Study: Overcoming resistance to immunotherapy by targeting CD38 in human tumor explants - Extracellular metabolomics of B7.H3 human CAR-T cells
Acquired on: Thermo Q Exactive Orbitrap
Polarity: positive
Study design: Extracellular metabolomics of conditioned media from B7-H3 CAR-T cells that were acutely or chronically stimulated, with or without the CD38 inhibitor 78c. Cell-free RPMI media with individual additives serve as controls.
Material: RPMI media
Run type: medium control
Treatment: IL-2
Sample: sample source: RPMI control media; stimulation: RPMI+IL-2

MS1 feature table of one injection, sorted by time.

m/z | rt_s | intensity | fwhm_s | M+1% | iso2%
194.118 | 624 | 6.7e5 | 146 | - | -
305.146 | 624 | 6.4e5 | 20 | - | -
174.998 | 624 | 4.9e5 | 15 | - | -
316.125 | 624 | 4.8e5 | 15 | - | -
170.118 | 624 | 3.5e5 | 71 | - | -
384.094 | 624 | 3.0e5 | 7 | - | -
451.008 | 624 | 2.4e5 | 9 | - | -
300.645 | 625 | 1.5e6 | 76 | - | -
250.092 | 625 | 5.4e5 | 36 | - | -
303.082 | 625 | 4.8e5 | 10 | - | -
182.081 | 625 | 4.0e5 | 56 | - | -
407.189 | 625 | 3.7e5 | 72 | - | -
240.143 | 625 | 3.0e5 | 17 | - | -
236.998 | 625 | 2.9e5 | 18 | - | -
193.134 | 625 | 2.7e5 | 137 | - | -
207.124 | 625 | 2.5e5 | 97 | - | -
298.053 | 626 | 2.5e6 | 16 | 9 | 10
191.067 | 626 | 9.6e5 | 15 | - | -
170.056 | 626 | 5.7e5 | 8 | - | -
188.067 | 626 | 4.1e5 | 10 | - | -
323.108 | 626 | 3.2e5 | 13 | - | -
226.180 | 626 | 2.6e5 | 18 | - | -
271.115 | 626 | 2.3e5 | 10 | - | -
303.130 | 626 | 2.3e5 | 13 | - | -
332.045 | 627 | 4.6e5 | 16 | - | -
268.103 | 627 | 4.3e5 | 21 | - | -
166.016 | 627 | 3.2e5 | 10 | - | -
324.129 | 627 | 2.9e5 | 12 | - | -
230.030 | 627 | 2.8e5 | 5 | - | -
192.050 | 629 | 2.0e6 | 18 | - | -
236.077 | 629 | 6.6e5 | 12 | - | -
254.087 | 629 | 6.4e5 | 10 | - | -
289.151 | 629 | 5.2e5 | 12 | - | -
235.057 | 629 | 3.3e5 | 14 | - | -
460.158 | 629 | 2.7e5 | 8 | - | -
311.095 | 629 | 2.4e5 | 18 | - | -
132.066 | 630 | 2.6e6 | 54 | - | -
317.146 | 630 | 1.4e6 | 13 | - | -
233.027 | 630 | 1.0e6 | 10 | - | -
228.196 | 630 | 9.6e5 | 144 | 18 | -
109.101 | 630 | 4.7e5 | 121 | - | -
318.130 | 630 | 4.3e5 | 15 | - | -
442.100 | 630 | 3.7e5 | 10 | - | -
155.082 | 630 | 2.8e5 | 24 | - | -
309.166 | 630 | 2.6e5 | 15 | - | -
294.155 | 630 | 2.5e5 | 59 | - | -
130.159 | 631 | 1.7e6 | 142 | - | -
215.114 | 631 | 1.5e6 | 14 | 11 | -
275.087 | 631 | 1.3e6 | 9 | 12 | -
190.108 | 631 | 1.2e6 | 75 | 19 | -
228.062 | 631 | 5.3e5 | 12 | - | -
166.098 | 631 | 4.2e5 | 44 | - | -
428.084 | 631 | 3.4e5 | 17 | - | -
212.165 | 631 | 2.5e5 | 74 | - | -
261.120 | 631 | 2.3e5 | 12 | - | -
154.086 | 631 | 2.3e5 | 72 | - | -
110.071 | 632 | 2.7e6 | 10 | - | -
231.098 | 632 | 1.6e6 | 12 | 10 | -
76.076 | 632 | 8.4e5 | 17 | - | -
74.097 | 632 | 5.7e5 | 97 | - | -
241.129 | 632 | 5.6e5 | 5 | - | -
212.056 | 632 | 5.1e5 | 17 | - | -
280.984 | 632 | 4.5e5 | 8 | - | -
307.161 | 632 | 4.4e5 | 20 | - | -
495.034 | 632 | 3.3e5 | 7 | - | -
240.988 | 632 | 3.0e5 | 10 | - | -
319.008 | 632 | 2.6e5 | 8 | - | -
126.066 | 632 | 2.5e5 | 127 | - | -
167.082 | 632 | 2.4e5 | 91 | - | -
371.058 | 633 | 5.9e5 | 9 | - | -
855.812 | 633 | 3.2e5 | 13 | - | -
152.991 | 633 | 3.1e5 | 8 | - | -
242.284 | 633 | 2.8e5 | 17 | - | -
151.984 | 634 | 2.2e6 | 9 | - | -
120.011 | 634 | 1.7e6 | 9 | - | -
284.995 | 634 | 1.1e6 | 12 | - | -
74.024 | 634 | 1.1e6 | 8 | - | -
195.026 | 634 | 9.4e5 | 9 | - | -
481.055 | 634 | 8.3e5 | 8 | - | -
232.140 | 634 | 6.2e5 | 8 | - | -
153.999 | 634 | 5.8e5 | 10 | - | -
525.020 | 634 | 5.5e5 | 9 | - | -
224.004 | 634 | 3.8e5 | 10 | - | -
304.027 | 634 | 3.5e5 | 9 | - | -
271.027 | 634 | 3.3e5 | 9 | - | -
230.077 | 634 | 3.3e5 | 10 | - | -
335.037 | 634 | 2.5e5 | 10 | - | -
74.006 | 634 | 2.5e5 | 8 | - | -
327.068 | 634 | 2.4e5 | 5 | - | -
353.047 | 634 | 2.4e5 | 7 | - | -
122.027 | 635 | 1.4e6 | 12 | - | -
285.021 | 635 | 8.1e5 | 10 | - | -
245.023 | 635 | 6.7e5 | 10 | - | -
251.041 | 635 | 6.4e5 | 10 | - | -
177.999 | 635 | 6.1e5 | 12 | - | -
248.042 | 635 | 3.7e5 | 8 | - | -
339.177 | 635 | 2.3e5 | 7 | - | -
319.161 | 637 | 1.2e6 | 9 | - | -
318.202 | 637 | 8.8e5 | 10 | - | -
241.132 | 637 | 5.9e5 | 12 | - | -
276.155 | 637 | 5.0e5 | 14 | - | -
257.125 | 637 | 4.8e5 | 8 | - | -
196.010 | 637 | 4.2e5 | 10 | - | -
293.098 | 638 | 8.2e5 | 9 | - | -
206.066 | 638 | 5.5e5 | 13 | - | -
193.010 | 638 | 2.5e5 | 9 | - | -
262.104 | 639 | 9.4e5 | 10 | - | -
244.045 | 639 | 4.8e5 | 8 | - | -
174.040 | 639 | 4.6e5 | 22 | - | -
164.056 | 639 | 4.4e5 | 7 | - | -
218.066 | 639 | 3.4e5 | 34 | - | -
276.072 | 639 | 3.3e5 | 22 | - | -
294.082 | 640 | 2.3e5 | 24 | - | -
656.885 | 641 | 8.5e5 | 7 | - | -
201.051 | 641 | 2.5e5 | 9 | - | -
309.129 | 644 | 1.1e6 | 5 | - | -
314.108 | 645 | 2.5e6 | 13 | 11 | -
336.894 | 645 | 2.4e6 | 13 | 6 | -
98.984 | 645 | 1.1e6 | 8 | - | -
256.928 | 645 | 9.8e5 | 10 | - | -
112.039 | 645 | 8.1e5 | 12 | - | -
414.885 | 645 | 7.3e5 | 10 | 16 | -
357.934 | 645 | 5.1e5 | 12 | - | -
203.007 | 645 | 4.6e5 | 20 | - | -
140.011 | 645 | 4.5e5 | 8 | - | -
556.794 | 645 | 4.0e5 | 14 | - | -
353.921 | 645 | 2.6e5 | 12 | - | -
196.961 | 645 | 2.5e5 | 7 | - | -
400.901 | 646 | 1.2e6 | 9 | - | -
433.888 | 646 | 1.1e6 | 9 | - | -
620.800 | 646 | 4.3e5 | 9 | - | -
399.905 | 646 | 3.4e5 | 9 | - | -
476.828 | 646 | 2.9e5 | 14 | - | -
654.771 | 646 | 2.7e5 | 16 | - | -
338.342 | 646 | 2.4e5 | 77 | - | -
658.742 | 646 | 2.4e5 | 12 | - | -
653.787 | 646 | 2.3e5 | 9 | - | -
438.843 | 647 | 2.2e6 | 14 | 5 | -
128.034 | 647 | 9.9e5 | 12 | - | -
176.962 | 647 | 6.5e5 | 22 | - | -
540.835 | 647 | 5.5e5 | 17 | - | -
454.817 | 647 | 2.6e5 | 15 | - | -
148.043 | 647 | 2.6e5 | 29 | - | -
573.821 | 647 | 2.5e5 | 13 | - | -
333.082 | 647 | 2.3e5 | 14 | - | -
172.024 | 647 | 2.3e5 | 10 | - | -
578.776 | 648 | 2.3e5 | 16 | - | -
248.088 | 649 | 2.4e5 | 12 | - | -
460.825 | 652 | 4.5e5 | 16 | - | -
223.075 | 653 | 8.1e5 | 9 | - | -
358.876 | 653 | 5.0e5 | 19 | - | -
198.097 | 653 | 4.1e5 | 10 | - | -
239.139 | 655 | 1.9e6 | 236 | - | -
194.085 | 655 | 8.1e5 | 28 | - | -
495.220 | 655 | 3.9e5 | 10 | - | -
233.113 | 655 | 2.9e5 | 12 | - | -
246.061 | 655 | 2.8e5 | 10 | - | -
212.087 | 655 | 2.7e5 | 6 | - | -
150.055 | 655 | 2.6e5 | 15 | - | -
347.072 | 655 | 2.5e5 | 9 | - | -
386.147 | 655 | 2.4e5 | 7 | - | -
83.060 | 656 | 2.5e6 | 37 | - | -
203.053 | 656 | 1.0e6 | 9 | - | -
142.948 | 656 | 6.8e5 | 30 | - | -
248.113 | 656 | 4.0e5 | 10 | - | -
293.145 | 656 | 4.0e5 | 9 | - | -
149.071 | 656 | 3.4e5 | 100 | - | -
300.082 | 658 | 6.4e5 | 10 | - | -
185.092 | 658 | 4.7e5 | 147 | - | -
380.858 | 658 | 3.7e5 | 14 | - | -
147.085 | 658 | 2.4e5 | 107 | - | -
295.150 | 659 | 3.1e5 | 15 | - | -
245.077 | 660 | 7.2e5 | 9 | - | -
176.103 | 660 | 3.1e5 | 22 | - | -
525.222 | 661 | 9.9e5 | 8 | 28 | -
110.071 | 661 | 7.8e5 | 56 | - | -
263.135 | 661 | 3.0e5 | 17 | - | -
465.117 | 661 | 2.5e5 | 12 | - | -
471.219 | 662 | 2.1e6 | 13 | 19 | -
363.168 | 662 | 1.9e6 | 13 | - | -
457.131 | 662 | 1.4e6 | 14 | 16 | -
521.112 | 662 | 9.8e5 | 12 | - | -
317.146 | 662 | 7.4e5 | 16 | - | -
301.150 | 662 | 5.2e5 | 12 | - | -
518.127 | 662 | 3.3e5 | 10 | - | -
599.090 | 662 | 2.9e5 | 9 | - | -
290.269 | 662 | 2.5e5 | 128 | - | -
341.164 | 663 | 2.2e6 | 9 | 30 | -
337.144 | 663 | 1.8e6 | 13 | - | -
247.104 | 663 | 1.7e6 | 13 | 12 | -
548.261 | 663 | 1.6e6 | 9 | 30 | -
519.124 | 663 | 1.5e6 | 10 | 19 | -
337.005 | 663 | 9.9e5 | 9 | 68 | -
336.159 | 663 | 5.7e5 | 16 | - | -
345.157 | 663 | 4.1e5 | 10 | - | -
265.112 | 663 | 4.1e5 | 25 | - | -
392.288 | 663 | 3.9e5 | 237 | - | -
170.081 | 663 | 3.9e5 | 51 | - | -
187.119 | 663 | 3.2e5 | 13 | - | -
597.100 | 663 | 2.7e5 | 9 | - | -
